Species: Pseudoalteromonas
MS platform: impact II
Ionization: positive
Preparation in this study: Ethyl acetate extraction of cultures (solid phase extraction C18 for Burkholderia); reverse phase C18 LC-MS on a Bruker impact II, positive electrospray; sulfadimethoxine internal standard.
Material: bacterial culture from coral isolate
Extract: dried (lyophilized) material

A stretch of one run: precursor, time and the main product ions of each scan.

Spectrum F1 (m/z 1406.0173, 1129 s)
# W, ≤ 5 %
691.5071, 551.4927, 311.2589
# M, 5–25 %
717.5241, 716.5212, 690.5094, 577.5112, 280.2634
# S, 25–60 %
576.5065, 550.4913
# Vs, > 60 %
1406.0198, 575.5041, 549.4878

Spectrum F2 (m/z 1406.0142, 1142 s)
# W, ≤ 5 %
717.5268, 551.4943, 311.2585
# M, 5–25 %
716.5218, 690.5060, 577.5093, 280.2640
# S, 25–60 %
576.5061, 550.4907
# Vs, > 60 %
1406.0199, 575.5030, 549.4875

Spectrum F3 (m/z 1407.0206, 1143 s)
# W, ≤ 5 %
691.5089, 311.2578
# M, 5–25 %
717.5263, 716.5214, 690.5033, 577.5097, 551.4938, 280.2626
# S, 25–60 %
576.5070, 550.4906
# Vs, > 60 %
1407.0223, 575.5034, 549.4879

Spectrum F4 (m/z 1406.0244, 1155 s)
# W, ≤ 5 %
311.2597
# M, 5–25 %
716.5226, 690.5058, 577.5093, 551.4941, 280.2655
# S, 25–60 %
576.5080, 550.4927
# Vs, > 60 %
1406.0219, 575.5037, 549.4883

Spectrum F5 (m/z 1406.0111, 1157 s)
# M, 5–25 %
716.5186, 690.5054, 577.5098, 551.4932, 280.2633
# S, 25–60 %
576.5053, 550.4907
# Vs, > 60 %
1406.0162, 575.5016, 549.4868

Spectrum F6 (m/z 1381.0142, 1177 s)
# W, ≤ 5 %
691.5078, 575.5020, 523.4721, 280.2639
# M, 5–25 %
690.5063, 551.4969
# S, 25–60 %
1381.0078, 550.4908
# Vs, > 60 %
549.4875

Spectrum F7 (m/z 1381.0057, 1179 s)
# M, 5–25 %
691.5132, 690.5065, 551.4942
# S, 25–60 %
1381.0077, 550.4911
# Vs, > 60 %
549.4877

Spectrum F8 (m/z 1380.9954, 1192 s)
# W, ≤ 5 %
575.5007
# M, 5–25 %
691.5078, 690.5069, 551.4935
# S, 25–60 %
1381.0027, 550.4904
# Vs, > 60 %
549.4875

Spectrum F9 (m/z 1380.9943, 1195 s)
# W, ≤ 5 %
280.2617
# M, 5–25 %
690.5045, 551.4943, 523.4718
# S, 25–60 %
1381.0065, 550.4927
# Vs, > 60 %
549.4877

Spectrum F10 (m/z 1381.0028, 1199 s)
# W, ≤ 5 %
691.5093, 575.5027
# M, 5–25 %
690.5075, 551.4957
# S, 25–60 %
1381.0071, 550.4940
# Vs, > 60 %
549.4882

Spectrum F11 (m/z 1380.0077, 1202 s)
# M, 5–25 %
690.5107, 551.4941
# S, 25–60 %
1380.0050, 550.4918
# Vs, > 60 %
549.4879

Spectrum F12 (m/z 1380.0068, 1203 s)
# W, ≤ 5 %
575.5018
# M, 5–25 %
690.5019, 551.4937
# S, 25–60 %
1379.9990, 550.4890
# Vs, > 60 %
549.4857

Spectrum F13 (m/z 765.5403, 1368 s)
# W, ≤ 5 %
546.3649, 197.0825
# M, 5–25 %
545.3613
# Vs, > 60 %
765.5433

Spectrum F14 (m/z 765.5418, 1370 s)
# W, ≤ 5 %
546.3643, 197.0819
# M, 5–25 %
545.3616
# Vs, > 60 %
765.5425

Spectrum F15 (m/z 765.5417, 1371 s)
# W, ≤ 5 %
546.3646, 272.1029
# M, 5–25 %
545.3632
# Vs, > 60 %
765.5422

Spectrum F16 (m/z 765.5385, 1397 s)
# W, ≤ 5 %
763.5256
# Vs, > 60 %
765.5421, 101.0713

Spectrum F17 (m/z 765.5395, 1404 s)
# M, 5–25 %
272.1032
# S, 25–60 %
101.0716
# Vs, > 60 %
765.5402, 763.5270

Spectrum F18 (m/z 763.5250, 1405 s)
# W, ≤ 5 %
272.1029, 95.0861
# M, 5–25 %
197.0819
# S, 25–60 %
101.0710
# Vs, > 60 %
763.5261

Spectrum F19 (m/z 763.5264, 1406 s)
# W, ≤ 5 %
272.1037, 257.0819, 197.0806, 173.0945
# M, 5–25 %
101.0711
# Vs, > 60 %
763.5263

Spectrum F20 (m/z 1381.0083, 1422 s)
# M, 5–25 %
690.5079, 575.5021, 551.4941, 547.4708
# S, 25–60 %
1381.0057, 550.4917
# Vs, > 60 %
549.4877

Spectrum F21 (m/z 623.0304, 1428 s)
# M, 5–25 %
413.9767, 351.9602, 291.9383
# S, 25–60 %
558.0175, 477.9899, 475.9947, 455.9862, 415.9713, 393.9703, 331.9554
# Vs, > 60 %
623.0300, 540.0061

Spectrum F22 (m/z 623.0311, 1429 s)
# M, 5–25 %
541.0083, 475.9931, 457.9827, 415.9741, 413.9765, 395.9669, 373.9661, 353.9572, 351.9605, 333.9495, 329.9579, 291.9389, 290.9279, 289.9442, 287.9481, 269.9366, 267.9405, 245.9381, 125.9917
# S, 25–60 %
558.0177, 477.9917, 455.9886, 393.9713, 331.9547
# Vs, > 60 %
623.0312, 540.0068

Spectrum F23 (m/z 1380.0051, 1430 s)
# W, ≤ 5 %
1377.9877, 691.5107, 576.5065, 575.5033, 548.4747, 523.4703, 454.2928, 311.2583, 280.2631
# M, 5–25 %
690.5064, 551.4940, 547.4717
# S, 25–60 %
1380.0026, 550.4909
# Vs, > 60 %
549.4874

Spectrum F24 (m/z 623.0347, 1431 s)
# M, 5–25 %
455.9875, 415.9767, 413.9768, 351.9608, 333.9484, 329.9590, 291.9418, 290.9265, 289.9443, 269.9370, 125.9915
# S, 25–60 %
558.0165, 477.9891, 475.9932, 393.9706, 331.9544
# Vs, > 60 %
623.0326, 540.0057

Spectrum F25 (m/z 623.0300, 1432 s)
# M, 5–25 %
457.9864, 415.9717, 353.9554, 351.9609, 349.9623, 311.9486, 291.9420, 290.9280, 289.9424, 274.9311, 269.9365, 248.9810, 125.9910
# S, 25–60 %
558.0193, 477.9885, 475.9947, 455.9864, 413.9768, 393.9720, 331.9547
# Vs, > 60 %
623.0306, 540.0074

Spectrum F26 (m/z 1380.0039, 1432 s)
# W, ≤ 5 %
1377.9884, 691.5098, 575.5038, 548.4750, 523.4727, 454.2928, 311.2583, 280.2641
# M, 5–25 %
690.5070, 551.4950, 547.4725
# S, 25–60 %
1380.0033, 550.4915
# Vs, > 60 %
549.4879

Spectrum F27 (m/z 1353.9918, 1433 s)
# W, ≤ 5 %
454.2888, 280.2631
# M, 5–25 %
1351.9730, 690.5052, 664.4876, 551.4944, 547.4730, 522.4624, 521.4576
# S, 25–60 %
550.4921, 524.4771
# Vs, > 60 %
1353.9872, 549.4886, 523.4723

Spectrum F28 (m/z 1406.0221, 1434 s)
# W, ≤ 5 %
717.5283, 691.5120, 548.4759, 480.3110, 454.2913, 311.2579
# M, 5–25 %
1404.0013, 716.5193, 690.5065, 577.5079, 551.4932, 547.4735, 280.2631
# S, 25–60 %
576.5070, 550.4915
# Vs, > 60 %
1406.0179, 575.5040, 549.4875

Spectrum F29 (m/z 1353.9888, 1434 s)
# M, 5–25 %
690.5045, 664.4898, 551.4916, 548.4755, 547.4722, 525.4828, 522.4590, 521.4587
# S, 25–60 %
1351.9744, 550.4906, 524.4767
# Vs, > 60 %
1353.9893, 549.4873, 523.4720

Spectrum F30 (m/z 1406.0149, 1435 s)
# W, ≤ 5 %
717.5275, 691.5142, 548.4756, 311.2592
# M, 5–25 %
1404.0031, 716.5229, 690.5055, 577.5095, 551.4963, 547.4710, 280.2632
# S, 25–60 %
576.5067, 550.4911
# Vs, > 60 %
1406.0216, 575.5043, 549.4884

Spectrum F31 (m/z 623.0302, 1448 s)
# M, 5–25 %
541.0077, 457.9832, 415.9730, 373.9636, 353.9551, 351.9619, 333.9492, 329.9573, 311.9476, 309.9518, 292.9246, 291.9382, 290.9285, 289.9433, 287.9481, 274.9320, 269.9376, 248.9823, 125.9912
# S, 25–60 %
558.0159, 477.9897, 475.9924, 455.9885, 413.9755, 393.9701, 331.9546
# Vs, > 60 %
623.0299, 540.0061

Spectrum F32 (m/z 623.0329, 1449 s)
# M, 5–25 %
541.0101, 457.9840, 455.9876, 415.9737, 413.9765, 395.9666, 373.9643, 353.9571, 351.9611, 333.9511, 329.9611, 311.9483, 291.9395, 290.9269, 289.9433, 287.9476, 274.9348, 269.9381, 248.9781, 186.9630, 125.9922
# S, 25–60 %
558.0167, 477.9903, 475.9936, 393.9711, 331.9540
# Vs, > 60 %
623.0310, 540.0057

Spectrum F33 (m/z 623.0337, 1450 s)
# M, 5–25 %
541.0071, 457.9842, 415.9733, 373.9640, 353.9561, 352.9444, 351.9607, 349.9650, 333.9504, 329.9572, 309.9510, 291.9377, 290.9290, 289.9436, 287.9487, 269.9377, 267.9420, 248.9811, 125.9919
# S, 25–60 %
558.0161, 477.9897, 475.9924, 455.9879, 413.9778, 393.9697, 331.9532
# Vs, > 60 %
623.0314, 540.0056

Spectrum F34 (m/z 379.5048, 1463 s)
# W, ≤ 5 %
333.1525, 311.1897, 297.1499, 245.9374, 140.9995, 128.9636, 117.9604, 84.0811, 70.9572
# M, 5–25 %
355.1932, 337.1811, 335.1666, 315.1621, 313.1485, 311.1314, 295.1366, 293.1207, 247.9338, 229.9232, 213.9568, 195.9457, 165.0373, 133.9698, 116.9685, 113.9641, 72.9369
# S, 25–60 %
74.9326
# Vs, > 60 %
115.9593

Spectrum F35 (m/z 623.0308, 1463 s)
# M, 5–25 %
541.0084, 457.9841, 415.9740, 414.9615, 395.9676, 373.9632, 353.9565, 351.9604, 333.9487, 331.9537, 329.9586, 311.9471, 309.9514, 291.9398, 290.9277, 289.9428, 287.9468, 269.9368, 245.9369, 125.9910
# S, 25–60 %
558.0157, 477.9893, 475.9937, 455.9868, 413.9771, 393.9704
# Vs, > 60 %
623.0310, 540.0060

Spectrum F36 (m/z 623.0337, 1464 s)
# M, 5–25 %
541.0093, 478.9808, 415.9717, 413.9767, 395.9653, 391.9746, 373.9626, 353.9542, 351.9605, 333.9502, 329.9575, 311.9497, 291.9382, 290.9264, 289.9426, 287.9467, 274.9320, 269.9361, 248.9802, 125.9917
# S, 25–60 %
558.0159, 477.9884, 475.9932, 455.9879, 393.9707, 331.9534
# Vs, > 60 %
623.0304, 540.0051

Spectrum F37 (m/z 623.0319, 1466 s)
# M, 5–25 %
541.0084, 478.9911, 457.9836, 415.9726, 413.9773, 395.9674, 373.9665, 353.9553, 351.9601, 333.9494, 331.9530, 329.9588, 311.9472, 291.9383, 290.9280, 289.9442, 287.9474, 274.9328, 269.9373, 186.9633, 125.9920
# S, 25–60 %
558.0171, 477.9898, 475.9935, 455.9870, 393.9711
# Vs, > 60 %
623.0308, 540.0061

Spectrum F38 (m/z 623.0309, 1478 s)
# M, 5–25 %
541.0098, 457.9851, 415.9731, 395.9663, 373.9644, 353.9567, 352.9463, 351.9594, 333.9507, 329.9589, 311.9457, 309.9518, 291.9381, 290.9283, 289.9437, 287.9473, 269.9368, 267.9426, 125.9915
# S, 25–60 %
558.0176, 477.9891, 475.9938, 455.9896, 413.9764, 393.9711, 331.9536
# Vs, > 60 %
623.0308, 540.0064

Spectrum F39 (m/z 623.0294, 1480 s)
# M, 5–25 %
541.0114, 457.9830, 415.9733, 395.9660, 391.9755, 373.9644, 353.9573, 351.9603, 349.9655, 333.9496, 329.9579, 291.9399, 290.9275, 289.9439, 287.9481, 274.9325, 269.9377, 267.9440, 125.9916
# S, 25–60 %
558.0160, 477.9894, 475.9939, 455.9876, 413.9773, 393.9709, 331.9540
# Vs, > 60 %
623.0315, 540.0062

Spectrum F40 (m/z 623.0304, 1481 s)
# M, 5–25 %
541.0094, 457.9845, 415.9730, 395.9694, 373.9656, 353.9568, 352.9458, 351.9603, 333.9504, 331.9551, 329.9582, 311.9480, 291.9400, 290.9283, 289.9434, 287.9487, 274.9317, 269.9367, 267.9413, 125.9915
# S, 25–60 %
558.0181, 477.9903, 475.9950, 455.9876, 413.9778, 393.9707
# Vs, > 60 %
623.0330, 540.0073

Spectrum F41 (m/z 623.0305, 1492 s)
# M, 5–25 %
541.0096, 457.9839, 395.9686, 373.9666, 353.9564, 352.9435, 351.9604, 349.9664, 329.9594, 311.9480, 309.9509, 291.9395, 290.9279, 289.9436, 287.9473, 274.9325, 269.9373, 125.9916
# S, 25–60 %
558.0171, 477.9909, 475.9944, 455.9883, 415.9721, 413.9779, 331.9547
# Vs, > 60 %
623.0327, 540.0066, 393.9711

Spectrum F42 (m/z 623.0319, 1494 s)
# M, 5–25 %
541.0114, 457.9843, 415.9724, 413.9777, 395.9695, 373.9656, 371.9697, 353.9569, 351.9605, 349.9648, 333.9507, 331.9543, 311.9482, 291.9391, 290.9270, 289.9427, 287.9478, 274.9327, 269.9369, 267.9415, 125.9917
# S, 25–60 %
558.0170, 477.9899, 475.9945, 455.9887, 393.9716
# Vs, > 60 %
623.0311, 540.0065

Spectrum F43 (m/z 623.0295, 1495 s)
# M, 5–25 %
541.0077, 457.9829, 455.9882, 415.9733, 413.9771, 395.9660, 373.9670, 353.9559, 352.9462, 351.9595, 333.9503, 329.9579, 311.9479, 309.9518, 291.9388, 290.9284, 289.9424, 287.9481, 274.9330, 269.9370, 125.9914
# S, 25–60 %
558.0165, 477.9895, 475.9937, 393.9701, 331.9539
# Vs, > 60 %
623.0322, 540.0065

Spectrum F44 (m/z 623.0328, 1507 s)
# M, 5–25 %
457.9817, 415.9733, 395.9696, 391.9741, 371.9686, 353.9574, 352.9446, 351.9612, 333.9503, 329.9585, 311.9495, 291.9393, 290.9279, 289.9434, 287.9500, 269.9368, 204.9756, 125.9923
# S, 25–60 %
558.0179, 477.9908, 475.9949, 455.9870, 413.9782, 393.9705, 331.9543
# Vs, > 60 %
623.0320, 540.0063

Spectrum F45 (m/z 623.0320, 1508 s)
# M, 5–25 %
541.0059, 457.9863, 415.9714, 373.9661, 353.9572, 333.9508, 329.9583, 291.9384, 290.9270, 289.9438, 287.9479, 269.9371, 247.9320, 245.9371, 186.9639, 125.9923
# S, 25–60 %
558.0176, 477.9906, 475.9943, 455.9875, 413.9797, 393.9711, 351.9619, 331.9548
# Vs, > 60 %
623.0328, 540.0071

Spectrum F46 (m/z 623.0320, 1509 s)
# M, 5–25 %
541.0090, 457.9822, 415.9744, 373.9662, 354.9405, 353.9558, 351.9581, 349.9604, 329.9572, 311.9471, 309.9505, 291.9379, 290.9259, 289.9436, 287.9472, 274.9321, 269.9375, 186.9633, 125.9918
# S, 25–60 %
558.0171, 477.9887, 475.9924, 455.9879, 413.9777, 393.9702, 331.9543
# Vs, > 60 %
623.0315, 540.0071

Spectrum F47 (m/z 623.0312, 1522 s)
# M, 5–25 %
541.0080, 475.9948, 415.9734, 413.9778, 391.9732, 373.9638, 371.9690, 353.9553, 352.9455, 351.9592, 329.9592, 311.9471, 291.9387, 290.9271, 289.9427, 287.9467, 274.9312, 269.9378, 267.9432, 168.0012, 125.9909
# S, 25–60 %
558.0149, 477.9884, 455.9880, 393.9706, 331.9558
# Vs, > 60 %
623.0322, 540.0061

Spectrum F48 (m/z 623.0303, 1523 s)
# M, 5–25 %
541.0063, 353.9553, 351.9600, 333.9486, 329.9582, 311.9455, 291.9403, 290.9283, 289.9449, 269.9374, 267.9406, 248.9788, 186.9633, 125.9915
# S, 25–60 %
558.0170, 477.9881, 475.9924, 455.9882, 415.9711, 413.9745, 393.9697, 331.9534
# Vs, > 60 %
623.0311, 540.0054

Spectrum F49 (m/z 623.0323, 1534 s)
# M, 5–25 %
558.0179, 457.9855, 415.9727, 373.9633, 353.9552, 351.9612, 333.9496, 329.9580, 311.9472, 309.9525, 292.9242, 291.9401, 290.9280, 289.9448, 287.9479, 274.9332, 269.9359, 245.9359, 168.0011, 125.9919
# S, 25–60 %
477.9899, 475.9942, 455.9893, 413.9779, 393.9711, 331.9550
# Vs, > 60 %
623.0320, 540.0067

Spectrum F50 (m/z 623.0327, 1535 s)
# M, 5–25 %
558.0187, 541.0080, 457.9839, 415.9715, 395.9661, 373.9646, 353.9565, 352.9440, 351.9611, 333.9508, 329.9579, 309.9505, 291.9390, 290.9288, 289.9431, 287.9481, 274.9333, 269.9377, 267.9399, 125.9914
# S, 25–60 %
477.9901, 475.9943, 455.9876, 413.9775, 393.9709, 331.9543
# Vs, > 60 %
623.0323, 540.0077

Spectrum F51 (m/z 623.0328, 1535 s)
# M, 5–25 %
457.9847, 395.9693, 373.9669, 353.9558, 352.9462, 333.9495, 329.9568, 311.9489, 309.9498, 291.9385, 290.9277, 287.9477, 274.9312, 269.9362, 186.9644, 125.9913
# S, 25–60 %
558.0171, 475.9927, 455.9864, 415.9716, 413.9778, 351.9588, 331.9538, 289.9433
# Vs, > 60 %
623.0302, 540.0063, 477.9897, 393.9700
